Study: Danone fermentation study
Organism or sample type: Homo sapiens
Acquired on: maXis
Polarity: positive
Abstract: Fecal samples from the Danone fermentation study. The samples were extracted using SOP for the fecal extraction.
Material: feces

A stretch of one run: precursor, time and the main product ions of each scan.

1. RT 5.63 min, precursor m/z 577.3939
193.115(11); 261.108(36); 287.173(11); 337.102(52); 338.110(14); 351.125(12); 365.133(13); 365.155(11); 563.847(11); 577.396(100)

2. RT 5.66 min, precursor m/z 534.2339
105.035(6); 147.083(5); 149.060(100); 162.995(4); 193.087(9); 274.320(4); 307.059(5); 307.120(18); 308.125(14); 337.103(6)

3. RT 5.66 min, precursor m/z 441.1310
115.080(6); 243.939(7); 283.217(7); 288.950(9); 370.931(8); 411.959(7); 423.339(16); 428.016(8); 439.277(11); 441.132(100)

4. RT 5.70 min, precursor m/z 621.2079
247.239(3); 284.900(3); 307.091(3); 320.950(4); 337.102(100); 338.110(30); 339.107(3); 401.231(4); 569.326(3); 595.345(3)

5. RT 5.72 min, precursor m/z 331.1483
95.043(9); 141.989(9); 143.087(8); 143.139(13); 149.058(100); 201.071(8); 244.871(9); 261.120(10); 290.163(11); 331.148(27)

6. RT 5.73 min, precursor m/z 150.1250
105.033(10); 122.097(2); 135.105(11); 150.127(100)

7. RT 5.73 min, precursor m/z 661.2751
135.001(7); 173.111(8); 184.147(7); 279.163(10); 291.097(22); 337.105(35); 345.178(24); 347.156(100); 348.155(14); 365.137(9)

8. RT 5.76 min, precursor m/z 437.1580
198.099(8); 206.044(7); 208.018(12); 275.121(9); 283.219(9); 287.069(11); 300.231(7); 379.233(8); 435.307(9); 437.157(100)

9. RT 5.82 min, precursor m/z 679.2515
337.105(100); 338.108(17); 339.109(4); 365.054(1); 365.085(2); 365.135(54); 366.138(17); 676.404(3); 676.903(4); 677.412(1)

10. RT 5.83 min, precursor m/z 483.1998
177.112(6); 218.094(5); 313.276(8); 366.163(6); 376.283(6); 407.333(5); 425.264(5); 480.191(8); 481.223(14); 483.201(100)

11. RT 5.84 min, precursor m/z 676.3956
105.022(1); 133.085(2); 292.684(1); 337.033(2); 337.105(100); 338.107(11); 365.134(55); 366.139(9); 673.928(2); 676.402(8)

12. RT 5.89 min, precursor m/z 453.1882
149.067(10); 178.023(8); 273.173(6); 279.147(8); 317.991(7); 340.175(6); 355.256(7); 419.182(7); 437.344(8); 453.193(100)

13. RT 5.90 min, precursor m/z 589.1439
133.089(66); 149.058(53); 203.079(37); 212.129(43); 281.210(43); 399.234(42); 491.776(42); 586.931(73); 587.365(53); 589.140(100)

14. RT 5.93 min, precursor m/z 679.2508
164.079(1); 320.193(1); 337.104(52); 337.208(3); 338.106(11); 338.206(1); 339.109(3); 365.135(100); 366.140(19); 367.135(1)

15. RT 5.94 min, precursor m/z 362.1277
105.033(25); 106.036(2); 163.075(100); 164.078(14); 179.000(2); 197.011(1); 215.020(2); 243.098(2); 301.108(3); 362.128(12)

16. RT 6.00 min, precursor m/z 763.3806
321.149(8); 365.136(36); 366.139(8); 419.182(4); 421.233(100); 422.233(20); 423.091(5); 423.237(5); 435.085(3); 436.085(4)

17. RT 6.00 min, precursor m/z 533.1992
105.033(9); 163.075(19); 164.079(3); 197.012(5); 301.112(5); 362.128(100); 363.131(8); 399.112(9); 503.137(16); 521.147(7)

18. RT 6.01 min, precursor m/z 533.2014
105.034(11); 163.074(19); 197.014(5); 301.108(7); 362.127(100); 363.132(12); 399.111(12); 503.138(13); 504.139(5); 521.145(6)

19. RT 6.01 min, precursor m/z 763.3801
146.985(8); 365.135(100); 366.135(27); 399.116(9); 421.232(94); 422.239(18); 423.095(23); 435.086(10); 436.093(7); 437.089(10)

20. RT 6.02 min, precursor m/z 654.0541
89.058(15); 133.084(24); 165.090(17); 177.107(14); 337.108(20); 365.133(12); 604.678(11); 651.070(11); 652.399(27); 654.051(100)

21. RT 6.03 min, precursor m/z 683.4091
89.059(12); 133.085(14); 337.104(24); 338.109(20); 343.219(7); 365.135(96); 366.138(100); 367.144(15); 681.752(12); 683.403(74)

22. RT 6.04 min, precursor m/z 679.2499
89.060(6); 133.084(5); 177.112(3); 337.104(36); 338.106(6); 365.135(100); 366.138(23); 367.144(3); 654.055(3); 654.388(5)

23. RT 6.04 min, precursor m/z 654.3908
89.060(11); 133.087(16); 177.110(10); 221.136(8); 276.156(7); 337.101(12); 407.203(6); 652.398(31); 652.738(30); 654.387(100)

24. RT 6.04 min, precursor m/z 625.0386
89.059(8); 133.085(7); 177.112(7); 221.138(5); 365.136(68); 366.141(22); 617.374(5); 623.047(20); 623.379(15); 625.034(100)

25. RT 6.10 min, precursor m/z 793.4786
89.060(5); 133.084(7); 177.113(3); 247.205(4); 291.231(3); 451.229(2); 463.254(2); 791.000(30); 791.500(25); 793.476(100)

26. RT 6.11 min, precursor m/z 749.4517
89.060(5); 133.085(5); 177.111(3); 221.138(2); 247.207(2); 291.232(2); 738.461(2); 746.972(29); 747.474(24); 749.449(100)

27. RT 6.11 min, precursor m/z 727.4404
89.059(7); 133.086(6); 177.112(4); 221.136(2); 247.206(4); 291.230(3); 716.445(2); 724.958(21); 725.461(18); 727.437(100)

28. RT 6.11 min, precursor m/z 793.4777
89.059(3); 133.086(3); 166.088(3); 177.113(2); 727.428(2); 727.940(2); 750.416(2); 790.998(22); 791.496(23); 793.477(100)

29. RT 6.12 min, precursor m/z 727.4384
89.059(4); 133.085(4); 177.111(3); 221.137(2); 247.204(2); 291.234(3); 716.446(3); 724.959(31); 725.461(24); 727.436(100)

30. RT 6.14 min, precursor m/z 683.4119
89.060(3); 133.085(4); 177.111(4); 221.137(2); 291.233(3); 672.420(4); 672.921(3); 680.933(24); 681.436(16); 683.410(100)

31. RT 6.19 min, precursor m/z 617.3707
89.059(4); 133.085(5); 155.097(2); 177.112(2); 337.104(2); 606.384(4); 606.874(2); 614.893(13); 615.394(9); 617.370(100)

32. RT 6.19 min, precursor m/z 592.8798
89.058(59); 127.149(14); 133.085(52); 177.111(31); 188.101(15); 247.206(25); 584.366(46); 584.863(31); 585.373(14); 592.880(100)

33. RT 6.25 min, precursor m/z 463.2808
85.101(9); 89.061(8); 121.063(6); 133.084(10); 276.166(5); 389.218(4); 425.730(4); 460.785(7); 461.255(5); 463.278(100)

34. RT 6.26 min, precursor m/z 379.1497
133.029(5); 164.933(3); 193.131(4); 209.123(3); 238.918(3); 243.095(3); 319.227(3); 323.190(3); 351.195(3); 379.149(100)

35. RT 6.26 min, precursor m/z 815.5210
243.127(2); 271.157(2); 451.231(1); 463.267(2); 564.255(2); 672.915(2); 778.464(2); 813.404(2); 813.510(3); 815.514(100)

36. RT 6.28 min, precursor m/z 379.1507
123.118(3); 139.867(3); 160.977(3); 165.162(4); 338.094(3); 341.208(11); 354.226(4); 372.207(3); 377.234(3); 379.152(100)

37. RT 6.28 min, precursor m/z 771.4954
291.226(2); 435.227(2); 685.374(4); 734.446(3); 734.950(8); 735.449(2); 767.990(2); 768.526(2); 769.486(2); 771.485(100)

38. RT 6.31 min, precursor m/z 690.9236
177.115(9); 243.154(6); 375.252(11); 379.153(24); 629.337(7); 687.938(19); 688.427(16); 688.947(15); 689.388(6); 690.918(100)

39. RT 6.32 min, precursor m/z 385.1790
120.091(3); 185.071(4); 210.897(3); 234.971(4); 267.126(3); 315.182(3); 324.279(3); 341.702(3); 360.236(3); 385.177(100)

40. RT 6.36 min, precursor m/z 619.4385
177.108(1); 232.132(2); 320.232(3); 586.383(1); 610.904(1); 616.864(2); 617.180(4); 617.422(11); 617.869(3); 619.438(100)

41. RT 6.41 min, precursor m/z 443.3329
133.083(2); 142.950(1); 145.105(1); 188.107(1); 235.060(1); 275.886(1); 385.182(3); 386.176(1); 441.317(13); 443.334(100)

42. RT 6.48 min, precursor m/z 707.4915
704.556(1); 707.493(100)

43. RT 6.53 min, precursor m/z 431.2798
89.061(3); 133.087(4); 166.089(2); 177.112(3); 221.139(2); 226.948(1); 329.190(2); 420.787(2); 429.321(12); 431.281(100)

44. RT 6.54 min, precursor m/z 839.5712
835.621(2); 836.622(2); 837.623(1); 839.572(100)

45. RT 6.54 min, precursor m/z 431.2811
89.059(6); 124.083(3); 133.085(3); 155.071(2); 155.099(1); 177.112(3); 208.127(1); 429.319(35); 429.373(2); 431.281(100)

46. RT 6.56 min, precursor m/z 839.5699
89.060(1); 133.084(1); 134.088(1); 501.256(1); 835.620(3); 836.039(1); 836.625(1); 837.614(1); 837.644(1); 839.571(100)

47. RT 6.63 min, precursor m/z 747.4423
133.084(1); 179.067(4); 259.036(2); 315.096(5); 333.106(3); 371.161(1); 389.169(6); 445.233(100); 446.236(24); 447.237(4)

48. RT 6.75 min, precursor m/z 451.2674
133.091(3); 144.076(3); 166.090(3); 210.106(3); 275.266(4); 351.198(6); 395.200(4); 435.368(4); 449.259(7); 451.266(100)

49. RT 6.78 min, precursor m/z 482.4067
89.059(32); 133.085(23); 177.110(9); 271.267(5); 283.172(34); 284.178(4); 465.376(100); 466.380(17); 467.385(7); 482.405(45)

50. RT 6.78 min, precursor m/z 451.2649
130.077(4); 133.082(5); 215.142(4); 250.183(4); 256.882(5); 326.138(4); 393.233(4); 395.210(7); 396.212(6); 451.269(100)

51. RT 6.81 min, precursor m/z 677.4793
267.117(3); 337.105(24); 338.100(3); 338.413(3); 365.134(24); 366.138(6); 619.443(3); 655.351(3); 675.458(8); 677.480(100)

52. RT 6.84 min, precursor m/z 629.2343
133.086(6); 163.075(9); 261.111(15); 312.257(4); 337.102(15); 338.103(10); 409.125(8); 467.697(5); 611.463(4); 629.236(100)

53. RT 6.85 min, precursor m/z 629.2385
261.116(12); 325.194(13); 337.100(12); 409.124(19); 485.287(5); 507.197(10); 611.464(5); 626.356(12); 626.399(6); 629.234(100)

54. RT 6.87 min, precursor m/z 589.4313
155.054(2); 164.931(3); 187.117(2); 258.035(3); 258.142(2); 264.000(2); 502.374(2); 506.381(2); 587.413(5); 589.430(100)

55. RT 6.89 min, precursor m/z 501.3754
80.948(2); 219.066(2); 226.950(2); 265.162(2); 301.065(2); 387.234(2); 470.969(7); 498.349(2); 499.376(12); 501.378(100)

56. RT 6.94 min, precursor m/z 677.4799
80.948(3); 175.096(2); 337.104(20); 365.136(27); 366.138(12); 568.848(3); 615.416(2); 675.414(2); 675.446(2); 677.485(100)

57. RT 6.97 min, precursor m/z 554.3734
125.013(3); 186.124(6); 233.180(2); 243.283(2); 271.159(3); 318.683(3); 337.100(2); 515.853(3); 551.364(3); 554.371(100)

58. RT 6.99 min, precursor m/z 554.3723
117.092(6); 164.928(2); 175.138(3); 186.091(2); 273.181(4); 283.263(3); 324.340(6); 544.881(2); 547.141(3); 554.372(100)

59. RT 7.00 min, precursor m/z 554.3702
80.947(5); 215.150(5); 242.277(4); 311.285(3); 348.363(3); 356.200(3); 402.852(4); 546.552(3); 552.384(4); 554.375(100)

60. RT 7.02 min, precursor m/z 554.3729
99.077(4); 117.096(5); 189.803(5); 231.948(5); 302.708(4); 337.108(10); 389.261(5); 551.351(7); 551.733(4); 554.373(100)
